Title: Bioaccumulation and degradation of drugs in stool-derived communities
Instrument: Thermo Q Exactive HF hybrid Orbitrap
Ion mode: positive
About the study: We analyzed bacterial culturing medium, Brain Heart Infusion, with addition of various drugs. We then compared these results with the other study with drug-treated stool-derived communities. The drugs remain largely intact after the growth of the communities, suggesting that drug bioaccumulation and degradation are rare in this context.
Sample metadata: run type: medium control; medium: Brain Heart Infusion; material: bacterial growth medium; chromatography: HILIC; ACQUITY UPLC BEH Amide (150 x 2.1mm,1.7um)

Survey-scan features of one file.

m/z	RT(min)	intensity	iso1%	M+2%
273.0843	1.71	4.4e5	-	-
694.0055	1.71	4.3e5	-	-
183.0764	1.71	4.1e5	-	-
219.1743	1.71	3.9e5	-	-
337.0118	1.71	3.4e5	-	-
384.2740	1.71	3.1e5	-	-
208.1810	1.71	2.9e5	-	-
391.1129	1.71	2.5e5	-	-
212.1030	1.71	2.5e5	-	-
170.1177	1.71	2.3e5	-	-
152.1070	1.71	2.5e6	8	-
130.1227	1.71	1.8e6	-	-
300.1992	1.71	1.6e6	-	-
90.0553	1.71	9.4e5	-	-
103.1313	1.71	8.8e5	-	-
194.1652	1.71	7.8e5	-	-
212.1281	1.71	6.7e5	-	-
269.0743	1.71	6.4e5	-	-
88.0761	1.71	6.3e5	-	-
138.0429	1.71	5.4e5	-	-
222.1238	1.71	4.1e5	-	-
306.1713	1.71	3.9e5	-	-
239.1278	1.71	3.6e5	-	-
169.1335	1.71	3.5e5	-	-
150.0774	1.71	3.3e5	-	-
230.1289	1.71	3.2e5	-	-
112.0395	1.71	2.9e5	-	-
198.1125	1.71	2.7e5	-	-
103.9560	1.71	2.2e5	-	-
179.1179	1.71	2.1e5	-	-
85.0844	1.71	1.9e5	-	-
342.2276	1.72	2.5e6	25	-
112.0508	1.72	2.0e6	-	-
332.0328	1.72	1.8e6	-	-
496.0649	1.72	1.3e6	19	-
298.1650	1.72	1.1e6	-	-
142.1226	1.72	1.1e6	-	-
130.0499	1.72	6.5e5	-	-
129.0660	1.72	5.7e5	-	-
215.1022	1.72	5.5e5	-	-
382.0332	1.72	4.9e5	-	-
269.1133	1.72	4.8e5	-	-
120.0558	1.72	4.7e5	-	-
158.1540	1.72	4.4e5	-	-
86.0604	1.72	3.8e5	-	-
211.1175	1.72	3.7e5	-	-
247.0926	1.72	3.6e5	-	-
224.1282	1.72	2.9e5	-	-
170.0811	1.72	2.8e5	-	-
269.0995	1.72	2.4e5	-	-
228.1960	1.72	2.4e5	-	-
211.1077	1.72	1.8e5	-	-
328.2118	1.73	2.0e6	-	-
316.2118	1.73	1.8e6	-	-
144.0808	1.73	1.3e6	-	-
152.0706	1.73	1.3e6	-	-
291.0062	1.73	1.2e6	-	-
302.1961	1.73	1.1e6	-	-
158.1177	1.73	1.0e6	-	-
160.1081	1.73	8.9e5	-	-
158.0271	1.73	8.0e5	-	-
164.0818	1.73	7.3e5	-	-
400.2694	1.73	6.8e5	-	-
156.1383	1.73	6.6e5	-	-
274.2740	1.73	6.3e5	-	-
154.0862	1.73	6.3e5	-	-
281.1131	1.73	5.9e5	-	-
295.9852	1.73	4.7e5	-	-
247.0166	1.73	4.5e5	-	-
195.0877	1.73	2.5e5	-	-
399.1621	1.73	2.5e6	-	-
250.1048	1.73	1.5e6	-	-
60.0813	1.73	1.2e6	-	-
146.1175	1.73	1.1e6	-	-
141.0005	1.73	5.9e5	-	-
206.1175	1.73	5.1e5	-	-
135.0917	1.73	3.6e5	-	-
226.1686	1.77	1.9e6	-	-
117.0855	1.77	1.6e6	-	-
100.1124	1.77	1.6e6	-	-
99.0431	1.77	1.9e6	-	-
230.1439	1.78	1.5e6	-	-
213.9909	1.79	2.3e6	-	-
590.1579	1.79	2.1e6	-	-
136.0482	1.79	1.9e6	-	-
168.1019	1.81	1.6e6	-	-
289.0467	1.81	1.5e6	-	-
181.9882	1.81	9.1e5	-	-
164.1363	1.81	7.4e5	-	-
118.0653	1.82	1.9e6	-	-
243.1339	1.82	1.8e6	-	-
158.0271	1.82	8.4e5	-	-
153.1023	1.82	8.4e5	-	-
332.0328	1.82	4.4e5	-	-
82.0655	1.82	4.1e5	-	-
96.0811	1.83	2.3e6	-	-
97.0889	1.83	1.9e6	-	-
184.9856	1.83	1.6e6	-	-
103.1314	1.83	1.2e6	-	-
192.1019	1.83	1.1e6	-	-
232.0969	1.83	6.9e5	-	-
174.1488	1.83	3.8e5	-	-
60.0813	1.83	3.0e5	-	-
89.5072	1.84	6.2e5	-	-
143.1179	1.85	1.4e6	-	-
291.0452	1.85	5.3e5	-	-
98.0967	1.85	5.0e5	-	-
140.0707	1.85	4.4e5	-	-
182.1175	1.85	4.1e5	-	-
193.1435	1.85	3.8e5	-	-
230.1396	1.85	3.8e5	-	-
218.1539	1.85	3.2e5	-	-
132.1020	1.85	1.6e6	-	-
113.9640	1.85	1.4e6	-	-
154.0975	1.85	1.1e6	-	-
146.1176	1.85	1.0e6	-	-
269.1133	1.85	9.1e5	-	-
117.0661	1.85	7.2e5	-	-
186.1488	1.85	5.2e5	-	-
166.0858	1.85	3.2e5	-	-
168.0656	1.85	2.9e5	-	-
436.9363	1.85	2.6e5	-	-
85.0764	1.86	1.6e6	-	-
159.9692	1.86	1.3e6	-	-
166.0975	1.86	1.0e6	-	-
201.9910	1.86	6.9e5	-	-
200.9957	1.86	6.5e5	-	-
208.0968	1.86	5.9e5	-	-
223.9883	1.86	4.3e5	-	-
184.0968	1.86	4.3e5	-	-
111.0555	1.86	3.9e5	-	-
205.0859	1.86	3.3e5	-	-
125.0711	1.87	1.9e6	-	-
180.9898	1.87	1.2e6	-	-
328.9153	1.87	1.1e6	-	-
158.1540	1.87	8.0e5	-	-
287.8887	1.87	6.8e5	-	-
161.0710	1.87	6.0e5	-	-
224.0117	1.87	5.8e5	-	-
187.0866	1.87	5.8e5	-	-
152.0707	1.87	5.6e5	-	-
296.1493	1.87	5.3e5	-	-
326.1596	1.87	5.2e5	-	-
200.1644	1.87	5.0e5	-	-
308.1493	1.87	4.9e5	-	-
197.0921	1.87	4.7e5	-	-
214.1186	1.87	4.6e5	-	-
199.1443	1.87	4.3e5	-	-
339.2029	1.87	4.3e5	-	-
97.0764	1.87	4.0e5	-	-
98.0715	1.87	3.6e5	-	-
204.1017	1.87	3.5e5	-	-
282.1335	1.87	3.3e5	-	-
140.9618	1.87	2.9e5	-	-
152.1071	1.87	2.6e5	-	-
245.1503	1.87	2.1e5	-	-
232.1196	1.87	2.0e5	-	-
130.1227	1.87	1.5e6	-	-
154.9902	1.87	1.1e6	-	-
194.1540	1.87	1.0e6	-	-
172.1331	1.87	1.0e6	-	-
170.0924	1.87	8.0e5	-	-
358.2073	1.87	7.9e5	-	-
340.1756	1.87	5.1e5	-	-
185.0671	1.87	4.8e5	-	-
149.0597	1.87	4.3e5	-	-
207.1241	1.87	3.7e5	-	-
328.1391	1.87	3.7e5	-	-
75.0267	1.87	3.6e5	-	-
305.8994	1.87	3.1e5	-	-
186.0696	1.87	2.9e5	-	-
150.0550	1.87	2.6e5	-	-
172.9564	1.87	2.5e5	-	-
203.1755	1.87	2.4e5	-	-
302.1406	1.87	2.3e5	-	-
192.1383	1.87	2.0e5	-	-
120.0656	1.87	1.7e5	-	-
332.2431	1.88	2.5e6	19	-
212.1030	1.88	2.5e6	11	-
122.0602	1.88	1.7e6	-	-
186.0761	1.88	1.4e6	-	-
183.9890	1.88	9.2e5	-	-
151.0753	1.88	6.6e5	-	-
591.3178	1.88	6.5e5	46	-
234.1341	1.88	5.0e5	-	-
139.9633	1.88	4.5e5	-	-
158.1176	1.88	3.6e5	-	-
386.2535	1.88	3.6e5	-	-
236.1281	1.88	3.4e5	-	-
151.0965	1.88	2.5e5	-	-
328.0114	1.88	2.3e5	-	-
286.2012	1.88	2.0e5	-	-
169.1223	1.88	1.8e5	-	-
226.0896	1.89	2.0e6	-	-
138.9953	1.89	1.9e6	-	-
127.0867	1.89	7.0e5	-	-
203.1101	1.89	6.9e5	-	-
326.0375	1.89	6.2e5	-	-
197.1285	1.89	5.7e5	-	-
96.0447	1.89	4.9e5	-	-
297.1543	1.89	4.4e5	-	-
402.2335	1.89	4.2e5	-	-
526.2649	1.89	3.8e5	-	-
167.0564	1.89	2.8e5	-	-
593.3330	1.89	2.6e5	-	-
284.9916	1.89	2.3e5	-	-
137.0000	1.89	2.2e5	-	-
61.0382	1.89	1.9e5	-	-
216.1595	1.89	1.8e5	-	-
402.2850	1.89	1.2e6	-	-
206.0812	1.89	1.0e6	-	-
354.2274	1.89	5.9e5	-	-
268.1288	1.89	5.0e5	-	-
229.1183	1.89	4.6e5	-	-
140.0819	1.89	3.7e5	-	-
221.1284	1.89	2.6e5	-	-
307.0239	1.89	2.5e5	-	-
284.1353	1.89	2.5e5	-	-
235.1538	1.89	1.8e5	-	-
391.1473	1.90	2.4e6	-	-
344.2433	1.90	2.4e6	21	-
84.0812	1.90	1.9e6	-	-
300.1804	1.90	1.5e6	17	-
139.0866	1.90	8.2e5	-	-
91.0546	1.90	6.0e5	-	-
111.0442	1.90	5.5e5	-	-
254.1500	1.90	4.9e5	-	-
318.2274	1.90	4.7e5	-	-
182.0813	1.90	4.7e5	-	-
288.1804	1.90	4.4e5	-	-
149.0458	1.90	4.1e5	-	-
208.1332	1.90	4.0e5	-	-
212.1645	1.90	3.6e5	-	-
446.2595	1.90	3.6e5	-	-
198.1489	1.90	3.1e5	-	-
297.1195	1.90	2.9e5	-	-
205.0973	1.90	2.8e5	-	-
155.0897	1.90	2.3e5	-	-
301.1395	1.90	2.3e5	-	-
602.2992	1.90	2.1e5	-	-
280.1279	1.90	1.8e5	-	-
339.1915	1.91	2.1e6	-	-
196.1333	1.91	2.1e6	-	-
167.0696	1.91	1.9e6	-	-
184.0605	1.91	1.8e6	-	-
126.0550	1.91	1.2e6	-	-
136.0758	1.91	8.4e5	-	-
201.0870	1.91	7.0e5	-	-
490.1934	1.91	5.9e5	-	-
163.0754	1.91	4.4e5	-	-
95.0607	1.91	4.0e5	-	-
214.1438	1.91	3.9e5	-	-
224.1267	1.91	3.5e5	-	-
113.0711	1.91	2.6e5	-	-
292.0851	1.91	2.3e5	-	-
70.0656	1.91	1.7e5	-	-
360.0642	1.91	2.5e6	18	-
374.2537	1.91	2.2e6	27	-
156.1132	1.91	1.9e6	-	-
150.0774	1.91	1.6e6	-	-
154.0724	1.91	1.5e6	-	-
89.0601	1.91	5.2e5	-	-
352.1867	1.91	3.2e5	-	-
94.5431	1.91	2.1e5	-	-
177.0659	1.91	2.1e5	-	-
505.9948	1.91	1.9e5	-	-
95.0858	1.91	1.9e5	-	-
228.1962	1.91	1.7e5	-	-
174.1489	1.92	2.4e6	-	-
66.2788	1.92	2.2e6	-	-
248.0917	1.92	1.8e6	-	-
84.0448	1.92	1.8e6	-	-
529.2297	1.92	1.6e6	-	-
66.2800	1.92	1.6e6	-	-
91.0551	1.92	1.4e6	-	-
247.1076	1.92	1.3e6	-	-
180.1131	1.92	1.3e6	-	-
283.1655	1.92	1.3e6	-	-
129.0660	1.92	1.1e6	-	-
418.1834	1.92	9.7e5	-	-
309.1557	1.92	8.1e5	-	-
147.0765	1.92	6.4e5	-	-
198.1125	1.92	5.9e5	-	-
141.1022	1.92	3.9e5	-	-
139.0503	1.92	3.0e5	-	-
157.0720	1.93	2.1e6	-	-
583.1488	1.93	1.5e6	34	-
303.0741	1.93	1.5e6	15	-
299.0073	1.93	1.1e6	-	-
318.2097	1.93	1.1e6	-	-
169.2571	1.93	9.7e5	-	-
68.1300	1.93	7.8e5	-	-
425.1891	1.93	7.5e5	-	-
218.0812	1.93	7.4e5	-	-
328.2120	1.93	7.2e5	-	-
169.0972	1.93	4.8e5	-	-
66.5297	1.93	3.1e5	-	-
272.1242	1.93	2.6e5	-	-
180.0880	1.93	2.3e6	-	-
517.1128	1.93	1.0e6	-	-
66.1159	1.93	9.5e5	-	-
340.1864	1.93	8.5e5	-	-
218.1863	1.93	6.6e5	-	-
477.0819	1.93	6.4e5	-	-
189.1346	1.93	6.2e5	-	-
109.7364	1.93	5.7e5	-	-
84.1263	1.93	4.0e5	-	-
109.0525	1.93	3.7e5	-	-
120.1021	1.93	3.6e5	-	-
251.1393	1.93	3.5e5	-	-
402.2024	1.94	1.6e6	-	-
370.1833	1.94	1.2e6	-	-
201.1023	1.94	6.4e5	-	-
95.0370	1.94	5.4e5	-	-
186.1257	1.94	5.3e5	-	-
189.1598	1.94	4.9e5	-	-
295.0235	1.94	4.4e5	-	-
195.0877	1.94	4.3e5	-	-
369.1180	1.94	4.2e5	-	-
134.0714	1.94	4.2e5	-	-
134.1289	1.95	2.1e6	-	-
152.1414	1.95	1.9e6	-	-
77.0732	1.95	1.7e6	-	-
195.1129	1.95	9.5e5	-	-
222.1713	1.95	7.1e5	-	-
292.1544	1.95	6.9e5	-	-
207.1704	1.95	4.8e5	-	-
212.1281	1.95	4.6e5	-	-
271.2380	1.95	4.4e5	-	-
258.9761	1.95	4.1e5	-	-
241.1548	1.95	2.9e5	-	-
169.9774	1.95	2.7e5	-	-
188.0706	1.95	1.6e6	-	-
183.0686	1.95	9.5e5	-	-
211.0966	1.95	4.1e5	-	-
88.0761	1.96	2.2e6	-	-
266.1144	1.96	2.7e5	-	-
406.2071	1.97	1.6e6	-	-
172.1332	1.97	9.9e5	-	-
287.1753	1.97	8.8e5	-	-
213.1233	1.97	7.0e5	-	-
231.1339	1.97	4.8e5	-	-
204.0656	1.97	4.0e5	-	-
325.1762	1.97	3.4e5	-	-
60.0813	1.97	2.8e5	-	-
223.9884	1.97	2.7e5	-	-
253.1183	1.97	2.5e5	-	-
226.1074	1.97	2.0e5	-	-
191.1642	1.97	2.0e5	-	-
224.1757	1.97	1.9e5	-	-
259.1037	1.97	9.2e5	-	-
301.1394	1.97	7.8e5	-	-
384.1841	1.97	7.1e5	-	-
112.0374	1.97	6.7e5	-	-
218.1539	1.97	3.5e5	-	-
126.0663	1.98	2.3e6	-	-
346.2225	1.98	2.3e6	14	-
183.1129	1.98	8.9e5	-	-
173.1398	1.98	8.9e5	-	-
411.1738	1.98	8.7e5	18	-
126.0551	1.98	7.9e5	-	-
175.0714	1.98	7.4e5	-	-
129.1024	1.98	4.8e5	-	-
320.0966	1.98	4.6e5	-	-
208.1555	1.98	3.3e5	-	-
98.0968	1.98	3.1e5	-	-
202.1227	1.98	3.0e5	-	-
130.1227	1.98	2.5e5	-	-
228.1051	1.98	2.1e5	-	-
184.1333	1.98	1.8e5	-	-
141.1023	1.98	1.7e5	-	-
356.1678	1.99	1.1e6	-	-
292.1942	1.99	3.2e5	-	-
117.1024	1.99	2.6e5	-	-
421.9468	1.99	1.9e5	-	-
316.1756	1.99	1.7e5	-	-
171.1492	1.99	9.8e5	-	-
173.1649	1.99	6.4e5	-	-
127.0728	1.99	6.0e5	-	-
60.0580	1.99	5.7e5	-	-
326.1964	1.99	4.3e5	-	-
199.1807	1.99	3.7e5	-	-
102.0664	1.99	2.5e5	-	-
235.1540	1.99	2.2e5	-	-
285.0845	1.99	2.2e5	-	-
380.9202	1.99	2.0e5	-	-
316.2119	1.99	1.9e5	-	-
273.1598	2.00	1.6e6	-	-
278.1613	2.00	1.3e6	-	-
280.9955	2.00	1.2e6	-	-
194.1037	2.00	1.1e6	-	-
169.0972	2.00	8.8e5	-	-
275.1102	2.00	6.5e5	-	-
130.0976	2.00	5.9e5	-	-
222.1125	2.00	5.4e5	-	-
187.1077	2.00	3.7e5	-	-
252.1815	2.00	3.7e5	-	-
328.1755	2.00	3.4e5	-	-
276.0165	2.00	3.0e5	-	-
156.1384	2.00	2.7e5	-	-
